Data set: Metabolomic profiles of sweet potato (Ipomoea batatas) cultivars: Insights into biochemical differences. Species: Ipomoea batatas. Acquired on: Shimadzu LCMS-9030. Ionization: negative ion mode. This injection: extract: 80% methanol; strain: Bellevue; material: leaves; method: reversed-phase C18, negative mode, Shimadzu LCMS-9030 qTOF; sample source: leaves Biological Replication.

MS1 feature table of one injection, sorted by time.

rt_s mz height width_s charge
33 646.7804 1.2e3 1 -
33 524.8438 2.9e3 1 1
33 382.1362 2.9e3 2 1
33 610.8045 1.7e3 1 -
33 608.8053 1.6e3 1 -
33 530.8012 1.5e3 1 -
33 614.7620 1.5e3 1 -
33 336.1301 1.4e3 2 -
33 616.7633 1.1e3 1 -
33 289.9485 1.0e3 1 -
33 532.8001 9.9e2 1 -
33 332.8594 2.3e3 1 -
33 248.8968 1.7e3 2 -
33 416.8213 1.4e3 2 -
33 514.8138 1.2e3 1 -
33 430.8542 1.0e3 2 -
34 333.0592 1.6e3 3 -
34 402.8322 1.3e3 2 -
34 500.7823 1.2e3 1 -
34 232.9115 1.0e3 2 -
34 401.0164 2.5e3 2 -
34 128.9591 2.4e3 2 -
34 400.8341 2.0e3 2 -
34 296.8827 1.3e3 2 -
34 545.1137 2.1e3 2 -
34 336.9591 1.0e3 2 -
34 415.1463 4.1e3 3 -
34 302.8395 1.1e3 2 -
34 145.9492 1.0e3 2 -
34 245.0427 9.8e2 10 -
35 118.9303 1.1e3 1 -
35 555.0378 1.0e3 2 -
35 462.1558 2.4e3 3 -
35 146.0454 1.5e3 5 -
35 275.0175 3.7e3 2 -
35 461.0477 3.3e3 2 1
35 299.0983 2.4e3 5 -
35 342.9928 1.0e3 1 -
35 253.0929 1.9e3 5 -
36 161.0453 2.8e3 6 -
36 217.0301 1.8e3 6 -
36 535.0847 1.2e3 2 -
36 446.1533 2.0e3 1 -
36 264.9891 1.6e3 2 -
36 437.0710 1.5e3 2 -
36 401.1307 1.5e3 2 -
36 365.0498 1.4e3 2 -
36 451.0187 1.0e3 5 -
36 447.1367 2.1e3 1 -
36 395.0606 1.7e3 2 -
36 289.0695 1.6e3 2 -
36 486.2191 1.6e3 2 -
36 326.9810 1.0e3 7 -
36 365.0763 2.4e3 1 -
36 195.0506 2.2e3 4 -
36 477.1471 1.4e3 2 -
36 242.0518 1.2e3 4 -
36 488.1626 1.1e3 3 -
36 149.0452 1.0e3 3 -
37 165.0402 3.0e3 5 -
37 415.0417 1.3e3 4 -
37 135.0294 1.2e3 2 -
37 445.1206 1.1e3 2 -
37 259.0235 9.9e2 7 -
37 549.1676 1.2e3 4 -
37 507.1573 1.5e3 3 -
37 453.1063 3.8e3 5 -
37 435.1264 1.3e3 5 -
37 452.9632 1.2e3 4 -
38 475.1311 2.4e3 3 -
38 267.0722 1.3e3 7 -
38 392.1102 9.8e2 4 -
38 379.1070 2.0e3 2 -
38 571.0929 2.5e3 5 -
38 191.2072 1.6e3 2 -
38 390.1108 1.5e3 3 -
38 437.1117 1.3e3 3 -
38 329.9273 1.1e3 6 -
38 134.0173 1.3e3 7 -
39 239.0773 2.4e3 10 1
39 498.9158 1.0e3 7 -
39 219.0146 1.2e3 10 -
39 181.0716 9.7e2 6 -
39 191.2710 9.4e2 2 -
40 254.0519 1.4e3 5 -
40 764.8561 1.2e3 5 -
40 332.0674 1.1e3 5 -
40 584.9946 1.2e3 9 -
40 129.0189 3.2e3 11 -
40 112.0116 2.1e3 9 -
40 726.8994 1.6e3 7 -
40 110.9849 1.1e3 5 -
40 682.9517 1.6e3 8 -
40 550.9302 9.4e2 7 -
40 547.0386 3.1e3 11 -
40 191.3116 1.0e3 8 -
41 275.0215 1.9e3 5 -
41 452.9731 1.7e3 7 -
41 362.9975 3.8e3 8 1
41 415.0056 1.6e3 10 -
41 191.2221 1.1e3 5 -
41 191.3631 1.0e3 2 -
41 644.9890 1.6e3 7 -
41 594.8845 2.7e3 7 -
41 400.9536 1.6e3 6 -
41 191.4405 1.0e3 1 -
41 191.2399 1.1e3 4 -
41 142.9983 9.8e2 4 -
42 145.0139 1.4e3 5 -
42 462.8707 1.1e3 7 -
42 673.9602 9.4e2 7 -
42 496.9152 2.7e3 9 -
42 611.1455 1.0e3 19 -
42 364.9002 1.9e3 9 -
42 690.9422 1.2e3 7 -
42 591.0466 9.7e2 7 -
42 786.9127 1.2e3 6 -
43 193.0245 4.0e3 10 -
43 824.8689 1.8e3 7 -
43 433.0033 2.5e3 9 -
43 710.9158 1.1e3 7 -
43 596.8826 9.7e2 7 -
43 540.9451 2.4e3 8 1
43 391.0692 1.6e3 8 -
43 808.8855 1.2e3 7 -
43 688.9430 3.9e3 7 -
43 460.9588 2.4e3 8 -
43 918.9268 1.5e3 7 -
43 666.9616 9.6e2 5 -
43 650.9868 3.8e3 6 -
43 692.8556 1.2e3 7 -
44 578.9009 1.6e3 9 -
44 542.9402 1.1e3 2 -
44 443.9756 1.0e3 10 -
44 672.9583 2.1e3 6 -
44 558.9264 1.5e3 5 -
44 652.9873 1.2e3 6 -
44 674.9568 1.0e3 6 -
44 597.0450 1.2e3 6 -
44 288.9876 1.1e3 7 -
44 651.9901 1.1e3 3 -
44 203.0195 3.9e3 12 -
44 629.0056 1.3e3 10 -
44 442.9754 4.0e3 11 -
44 473.9149 2.0e3 9 -
44 635.0024 1.5e3 6 -
44 407.0161 1.1e3 6 -
45 326.9438 3.7e3 9 -
45 435.9590 3.2e3 11 -
45 417.0176 1.2e3 9 -
45 421.1422 1.1e3 2 -
45 502.9867 2.0e3 5 -
45 406.0206 1.9e3 6 -
45 513.1155 1.9e3 11 -
46 191.1270 1.3e3 7 -
46 444.9731 1.2e3 10 -
46 221.0301 9.6e2 7 -
47 310.9637 1.1e3 3 -
47 452.9793 1.5e3 3 -
47 436.9639 1.0e3 12 -
47 191.1170 2.2e3 8 -
47 440.0809 1.6e3 11 -
47 191.2773 1.0e3 2 -
48 191.1185 1.8e3 8 -
48 205.0353 1.8e3 16 -
48 607.2104 9.4e2 9 -
48 421.0402 2.1e3 8 -
48 452.9722 1.2e3 1 -
49 459.1362 1.1e3 8 -
49 431.1048 2.8e3 13 -
49 337.0447 1.9e3 7 -
50 360.0716 1.3e3 9 -
50 565.0488 1.1e3 17 -
50 147.0296 1.8e3 9 -
50 310.9687 1.2e3 8 -
52 461.1519 3.4e3 17 -
52 347.0215 9.6e2 4 -
52 359.0622 1.1e3 8 -
52 415.1462 1.0e3 14 -
53 405.0641 1.3e3 12 -
53 475.1670 1.1e3 5 -
55 133.0503 1.4e3 6 -
55 309.1192 1.8e3 9 -
55 347.0985 2.3e3 8 -
56 355.1248 9.8e2 6 -
56 301.0932 1.3e3 7 -
57 289.9369 1.1e3 16 -
57 411.0241 1.2e3 13 -
57 337.0501 1.0e3 10 -
58 501.1469 1.2e3 8 -
58 371.0985 3.8e3 10 -
58 159.0295 2.8e3 8 -
58 341.0420 1.0e3 11 -
59 465.1044 9.4e2 8 -
61 332.0707 1.1e3 7 -
61 373.0524 9.9e2 6 -
62 397.0604 1.3e3 7 -
62 335.0538 1.8e3 10 -
62 403.0370 1.1e3 14 -
62 311.0774 1.1e3 9 -
62 497.1309 1.4e3 12 -
62 411.0776 1.2e3 13 -
63 153.0190 2.5e3 10 -
63 429.0891 3.6e3 12 -
63 475.1110 1.2e3 12 -
63 383.0407 9.5e2 7 -
64 345.0831 3.5e3 10 -
64 137.0241 1.5e3 10 -
64 300.0208 1.1e3 11 -
64 423.0591 1.2e3 6 -
65 164.0717 1.3e3 5 -
65 467.1202 1.8e3 16 -
67 316.0757 1.2e3 8 -
67 219.0145 9.4e2 12 -
67 566.1255 1.1e3 15 -
68 385.0241 2.4e3 20 -
68 359.0988 1.8e3 12 -
68 473.1306 9.5e2 9 -
68 273.0021 2.5e3 13 -
69 304.1515 9.6e2 6 -
70 463.1098 1.3e3 11 -
71 341.0875 2.6e3 14 -
71 261.0073 1.2e3 5 -
73 311.1349 2.7e3 9 -
74 417.1996 1.3e3 9 -
74 323.1349 1.2e3 11 -
76 511.1098 2.0e3 12 1
76 391.0650 1.1e3 4 -
76 498.1625 1.1e3 13 -
78 420.1453 1.1e3 13 -
80 391.0444 3.2e3 18 -
80 465.0669 1.4e3 17 -
80 353.8422 1.0e3 3 -
81 549.0952 1.2e3 12 -
81 567.0985 1.0e3 18 -
82 353.2368 1.2e3 2 3
82 218.1035 3.0e3 9 -
83 353.6110 9.6e2 3 -
83 353.3166 1.0e3 3 -
83 433.0993 2.2e3 15 -
84 370.0867 3.3e3 19 -
84 178.9911 1.8e3 2 -
85 452.0611 1.3e3 16 -
85 353.5826 1.1e3 1 -
85 353.6939 9.7e2 2 -
85 279.1089 1.0e3 11 -
86 329.0881 1.5e3 12 -
86 353.8555 1.0e3 2 -
86 353.3633 1.2e3 5 -
86 353.3963 2.0e3 1 -
86 745.1461 3.0e3 15 1
87 473.0401 2.3e3 19 -
87 353.6734 1.4e3 3 -
87 353.5640 9.4e2 2 -
87 354.3449 1.0e3 4 -
87 723.1796 3.0e3 12 -
87 353.3865 1.7e3 1 -
87 495.9952 1.3e3 19 -
88 353.2197 3.9e3 16 -
88 353.4991 1.8e3 1 -
88 431.1202 1.3e3 10 -
88 367.0673 1.0e3 21 -
88 709.1905 2.3e3 9 -
88 179.0350 1.4e3 13 -
88 724.1835 1.3e3 9 -
88 805.2212 1.1e3 16 -
88 353.3022 9.8e2 8 -
88 354.2774 9.8e2 15 -
89 377.0780 1.2e3 12 -
89 354.3023 9.8e2 13 3
89 354.2084 1.6e3 17 -
89 354.2318 1.1e3 12 -
89 353.5153 1.5e3 1 -
89 354.3660 9.8e2 11 -
89 178.9935 2.5e3 5 -
89 731.1714 1.5e3 9 -
90 453.0131 2.1e3 17 -
90 351.0728 1.4e3 14 -
90 751.1483 1.3e3 14 -
90 353.6321 1.1e3 2 -
90 353.4807 1.5e3 1 -
90 761.1033 1.3e3 12 -
90 437.0417 1.3e3 18 -
90 760.0969 1.3e3 12 -
90 366.9967 1.0e3 4 -
90 421.0701 2.0e3 14 -
91 376.0737 3.6e3 18 -
91 366.0164 2.7e3 2 -
92 730.1696 3.8e3 14 -
92 411.0464 1.7e3 18 -
92 353.4845 1.5e3 2 -
92 421.0710 1.9e3 5 -
92 453.1313 1.5e3 21 -
92 366.0044 1.3e3 4 -
92 452.0062 1.2e3 15 -
93 178.9924 1.8e3 2 -
93 497.1296 1.2e3 9 -
94 443.0579 1.3e3 20 -
95 691.1531 1.2e3 5 -
95 387.0001 9.8e2 5 -
96 497.1171 1.4e3 3 -
96 377.0774 1.1e3 7 -
97 386.9949 9.4e2 1 -
97 353.2066 3.3e3 2 -
98 386.9993 1.1e3 1 -
99 351.0490 1.3e3 11 -
99 375.0312 1.5e3 9 -
99 373.0336 4.1e3 9 -
100 316.0754 1.0e3 7 -
100 353.1952 1.3e3 2 -
100 447.1151 3.3e3 10 -
101 803.2142 1.2e3 10 -
101 641.1518 1.2e3 5 -
101 369.0318 1.3e3 26 -
101 383.0621 1.5e3 8 -
101 299.0774 1.5e3 8 -
102 285.0618 2.9e3 11 -
102 366.0043 1.6e3 13 -
102 219.0509 1.9e3 12 -
102 404.0844 9.9e2 12 -
102 351.0490 1.3e3 11 -
103 378.0687 1.2e3 6 -
105 627.1579 1.9e3 9 -
105 507.1363 1.4e3 15 -
105 366.9990 1.2e3 10 -
105 505.1522 1.0e3 7 -
106 343.0942 1.3e3 14 -
106 467.1200 2.2e3 21 -
106 409.0762 1.8e3 13 -
106 408.0763 1.4e3 12 -
108 137.0240 3.9e3 10 -
108 497.1303 2.6e3 4 1
108 653.1776 1.3e3 8 -
109 504.1450 2.0e3 24 1
109 790.2149 2.0e3 23 -
109 519.1123 2.3e3 13 -
109 443.1203 1.7e3 16 -
110 789.2114 4.1e3 33 -
110 529.1190 2.0e3 14 -
110 499.1059 1.5e3 16 -
110 773.2167 9.8e2 12 -
111 763.2106 2.0e3 12 -
111 498.1126 1.2e3 9 -
111 514.1211 1.2e3 18 -
113 173.0453 3.2e3 14 -
115 379.0654 3.8e3 13 1
115 396.0551 1.1e3 9 -
116 498.1271 1.3e3 3 -
117 497.1301 3.8e3 7 -
118 498.1343 1.1e3 4 -
119 325.0487 2.9e3 13 -
120 489.0999 2.7e3 18 -
120 344.0999 1.0e3 10 -
120 488.1054 1.8e3 18 -
120 327.0462 1.2e3 10 -
121 357.0593 2.2e3 12 -
122 339.1302 1.6e3 11 -
123 335.0773 1.4e3 7 -
123 319.0831 1.3e3 15 -
125 405.0597 1.9e3 12 -
126 407.0585 1.2e3 13 -
127 329.0879 1.1e3 10 -
128 353.1951 1.2e3 2 -
129 377.0650 1.3e3 11 -
129 177.0190 1.0e3 10 -
129 353.2100 1.6e3 4 -
130 369.1835 1.2e3 2 -
130 511.1101 1.1e3 15 -
131 369.1780 1.1e3 1 -
132 727.1954 2.4e3 17 -
132 375.0700 3.7e3 17 -
132 355.0938 2.4e3 15 -
133 493.0996 2.0e3 17 -
133 179.0351 1.0e3 16 -
133 403.1615 1.4e3 16 -
134 421.0755 1.6e3 14 -
134 495.1144 1.3e3 16 -
134 451.0588 1.1e3 9 -
135 728.1983 1.1e3 11 -
135 729.1664 1.0e3 9 -
136 745.1613 1.2e3 12 -
136 708.1876 1.1e3 14 -
136 803.2169 9.9e2 6 -
136 723.1793 2.4e3 10 -
136 707.1844 2.9e3 11 -
136 307.0261 1.2e3 13 -
136 391.0651 2.1e3 22 1
137 438.0736 1.7e3 21 -
137 724.1834 1.0e3 12 -
138 285.0440 3.2e3 12 -
138 467.0555 1.7e3 13 -
138 761.1558 1.7e3 9 -
139 655.1351 1.4e3 8 -
139 740.1779 1.2e3 8 -
139 468.0006 1.3e3 14 -
139 120.9961 2.1e3 10 -
140 739.1740 2.9e3 9 -
140 459.0524 1.1e3 22 -
140 427.0417 1.7e3 20 -
140 369.1828 1.2e3 12 -
